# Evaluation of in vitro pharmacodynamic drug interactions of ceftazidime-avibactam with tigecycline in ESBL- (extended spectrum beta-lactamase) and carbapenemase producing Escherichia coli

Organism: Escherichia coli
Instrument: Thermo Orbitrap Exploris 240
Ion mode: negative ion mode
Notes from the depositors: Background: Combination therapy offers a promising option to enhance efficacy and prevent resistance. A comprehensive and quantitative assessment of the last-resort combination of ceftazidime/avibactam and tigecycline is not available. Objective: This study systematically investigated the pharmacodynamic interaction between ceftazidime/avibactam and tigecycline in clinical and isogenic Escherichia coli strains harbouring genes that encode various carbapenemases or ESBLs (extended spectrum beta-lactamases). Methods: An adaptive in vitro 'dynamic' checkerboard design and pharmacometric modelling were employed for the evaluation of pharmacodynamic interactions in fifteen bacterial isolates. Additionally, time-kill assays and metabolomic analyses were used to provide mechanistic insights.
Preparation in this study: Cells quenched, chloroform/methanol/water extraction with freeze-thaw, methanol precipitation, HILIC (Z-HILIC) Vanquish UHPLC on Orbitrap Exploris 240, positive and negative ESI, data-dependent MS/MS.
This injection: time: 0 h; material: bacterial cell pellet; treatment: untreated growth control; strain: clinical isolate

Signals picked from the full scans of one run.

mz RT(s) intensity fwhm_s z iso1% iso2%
134.895 948 2.9e5 17 - - -
205.036 949 3.8e5 7 1 7 -
222.968 949 7.9e4 32 - - -
668.165 949 5.5e5 5 3 78 -
191.020 949 3.1e5 7 1 7 -
83.025 950 4.4e5 15 - - -
669.168 950 1.0e5 5 - - -
61.018 951 1.9e6 2 - - -
165.020 951 4.0e5 5 1 10 -
220.971 951 2.1e5 26 - - -
247.990 952 1.0e5 59 - - -
250.982 953 4.2e5 173 - - -
278.001 953 2.4e5 127 - - -
172.958 954 4.8e5 7 - - -
252.979 954 1.7e5 170 - - -
355.978 955 1.1e5 128 - - -
61.018 956 1.8e6 4 - - -
165.020 957 3.4e5 3 - - -
194.906 957 1.5e6 8 - - -
146.966 957 2.7e5 9 - - -
521.984 957 8.0e4 17 - - -
141.017 958 1.7e6 11 - - -
172.958 958 5.8e5 8 - - -
61.018 961 1.8e6 3 - - -
83.025 962 4.7e5 29 - - -
141.017 962 1.8e6 16 - - -
194.906 963 1.6e6 4 - - -
121.030 963 1.3e5 227 - - -
363.611 964 1.2e5 7 - - -
728.228 964 9.5e4 7 1 34 -
61.018 965 1.9e6 3 - - -
146.966 966 2.9e5 38 - - -
172.958 967 6.1e5 5 - - -
165.020 967 3.8e5 10 - - -
194.906 969 1.8e6 6 - - -
61.018 969 1.8e6 3 - - -
134.895 969 2.5e5 6 - - -
719.500 969 8.3e4 6 3 66 -
165.020 969 3.7e5 6 - - -
133.014 972 1.2e6 70 - - -
116.929 972 4.9e5 36 - - -
73.030 973 4.2e5 9 - - -
288.909 973 2.0e5 128 - - -
338.989 973 1.7e5 13 - - -
61.018 974 1.9e6 10 - - -
106.041 974 1.3e5 3 - - -
172.958 976 6.3e5 9 - - -
165.020 977 3.6e5 6 - - -
134.895 977 2.8e5 8 - - -
141.017 978 1.4e6 4 - - -
89.024 979 3.8e5 26 - - -
287.912 980 7.1e4 124 - - -
61.018 981 1.9e6 8 - - -
83.025 982 5.2e5 17 - - -
73.030 982 4.4e5 9 - - -
535.085 982 2.7e5 20 1 14 -
65.015 982 2.2e5 103 - - -
61.018 983 1.8e6 3 - - -
141.017 983 1.5e6 41 - - -
172.958 984 6.7e5 8 - - -
116.929 984 6.1e5 9 - - -
208.935 984 9.0e5 208 - - -
535.586 984 9.6e4 20 - - -
328.959 984 8.5e4 127 - - -
286.912 986 4.5e5 133 - - -
209.934 986 8.7e4 161 - - -
350.861 986 1.1e5 62 - - -
210.932 988 3.4e5 210 - - -
73.030 989 4.3e5 6 - - -
165.020 989 2.8e5 47 - - -
134.895 989 2.6e5 12 - - -
172.958 991 7.3e5 4 - - -
91.030 994 1.0e5 253 - - -
172.958 996 7.8e5 11 - - -
134.895 997 2.5e5 15 - - -
61.018 998 1.9e6 7 - - -
89.024 1002 3.6e5 7 - - -
61.989 1002 1.2e5 2 - - -
61.018 1003 1.9e6 9 - - -
73.030 1004 4.7e5 16 - - -
106.041 1004 2.3e5 4 - - -
166.984 1004 2.2e5 159 - - -
313.931 1006 4.3e5 145 - - -
391.909 1006 8.3e4 135 - - -
172.958 1006 8.3e5 6 - - -
272.883 1006 6.3e5 106 - - -
61.018 1007 1.9e6 5 - - -
89.025 1008 3.7e5 7 - - -
116.929 1009 6.9e5 52 - - -
61.018 1011 1.9e6 5 - - -
73.030 1012 4.6e5 7 - - -
83.025 1014 5.4e5 20 - - -
91.030 1015 9.5e4 54 - - -
237.953 1015 7.2e4 90 1 16 -
89.024 1016 3.6e5 9 - - -
273.883 1017 1.3e5 109 - - -
65.015 1018 2.8e5 30 - - -
83.025 1019 4.5e5 9 - - -
89.024 1021 3.6e5 3 - - -
314.931 1021 1.3e5 140 - - -
61.018 1024 2.0e6 13 - - -
89.024 1026 3.6e5 14 - - -
179.038 1027 1.7e5 97 - - -
61.018 1028 1.9e6 5 - - -
156.991 1028 3.0e5 32 - - -
146.966 1028 2.7e5 38 - - -
83.025 1028 4.8e5 4 - - -
61.018 1033 1.9e6 4 - - -
194.906 1033 1.9e6 4 - - -
141.017 1037 1.3e6 9 - - -
154.948 1037 2.0e5 89 - - -
61.018 1037 1.9e6 5 - - -
194.906 1037 1.8e6 3 - - -
173.958 1038 1.0e5 107 - - -
61.018 1038 1.8e6 3 - - -
166.984 1041 2.3e5 32 - - -
194.906 1042 1.8e6 4 - - -
83.025 1042 5.1e5 20 - - -
106.041 1042 2.8e5 5 - - -
172.958 1043 9.5e5 32 - - -
89.024 1045 3.8e5 13 - - -
154.948 1045 1.9e5 7 - - -
141.017 1047 1.4e6 15 - - -
172.958 1047 9.8e5 13 - - -
73.030 1047 5.0e5 10 - - -
89.024 1050 3.7e5 4 - - -
61.018 1053 1.9e6 11 - - -
89.024 1053 3.6e5 6 - - -
202.029 1053 7.3e4 61 - - -
116.973 1056 7.7e4 156 - - -
61.018 1057 1.8e6 4 - - -
203.023 1058 1.3e5 52 - - -
172.958 1060 9.5e5 4 - - -
232.925 1060 2.9e5 138 - - -
91.030 1060 1.0e5 14 - - -
61.018 1061 1.8e6 4 - - -
89.024 1061 3.7e5 6 - - -
165.020 1061 2.1e5 49 - - -
201.026 1062 9.9e5 61 1 11 2
194.906 1063 1.7e6 7 - - -
141.017 1063 1.3e6 55 - - -
61.018 1063 2.0e6 5 - - -
106.041 1063 2.8e5 2 - - -
172.958 1064 9.1e5 7 - - -
61.018 1066 1.8e6 4 - - -
166.984 1066 2.1e5 41 - - -
89.025 1067 3.8e5 6 - - -
194.906 1070 1.5e6 11 - - -
89.024 1070 3.7e5 4 - - -
91.030 1071 1.1e5 9 - - -
133.014 1075 2.6e5 10 - - -
73.030 1075 4.7e5 8 - - -
61.018 1078 1.8e6 2 - - -
61.018 1079 1.9e6 12 - - -
106.041 1079 3.9e5 2 1 6 -
172.958 1082 5.5e5 4 - - -
73.030 1085 5.2e5 8 - - -
146.966 1086 4.7e5 46 - - -
61.018 1086 2.0e6 6 - - -
89.025 1088 2.7e5 29 - - -
132.868 1089 1.6e5 118 - - -
106.041 1090 5.5e5 4 1 5 -
65.015 1090 4.0e5 27 - - -
61.018 1092 2.0e6 4 - - -
119.947 1093 7.4e4 31 - - -
73.030 1093 5.3e5 3 - - -
194.906 1094 2.1e6 18 - - -
172.958 1096 4.7e5 13 - - -
61.018 1098 2.0e6 10 - - -
116.929 1098 5.8e5 62 - - -
65.015 1098 3.9e5 6 - - -
73.030 1102 5.6e5 11 - - -
171.832 1102 9.5e4 12 - - -
167.837 1103 2.5e5 14 - - -
61.018 1106 2.0e6 7 - - -
167.837 1106 2.5e5 4 - - -
167.837 1108 2.8e5 3 - - -
171.832 1109 9.1e4 5 - - -
83.025 1110 4.2e5 4 - - -
106.041 1111 8.7e5 4 - - -
61.018 1111 2.0e6 4 - - -
85.030 1111 1.1e5 22 - - -
83.025 1114 8.6e5 6 - - -
65.015 1114 5.7e5 5 - - -
107.036 1114 2.3e5 3 - - -
145.052 1114 1.8e5 3 - - -
159.068 1114 8.4e4 3 - - -
131.036 1114 8.3e4 3 - - -
73.030 1115 6.1e5 5 - - -
134.895 1116 2.7e5 9 - - -
196.905 1116 8.4e4 66 1 20 -
61.018 1117 2.1e6 4 - - -
106.041 1117 1.0e6 3 - - -
132.057 1118 1.4e5 3 - - -
65.015 1119 6.1e5 6 - - -
130.041 1119 1.2e5 3 - - -
61.018 1120 2.1e6 8 - - -
85.030 1121 1.1e5 7 - - -
167.837 1123 2.7e5 17 - - -
119.017 1123 2.7e5 72 - - -
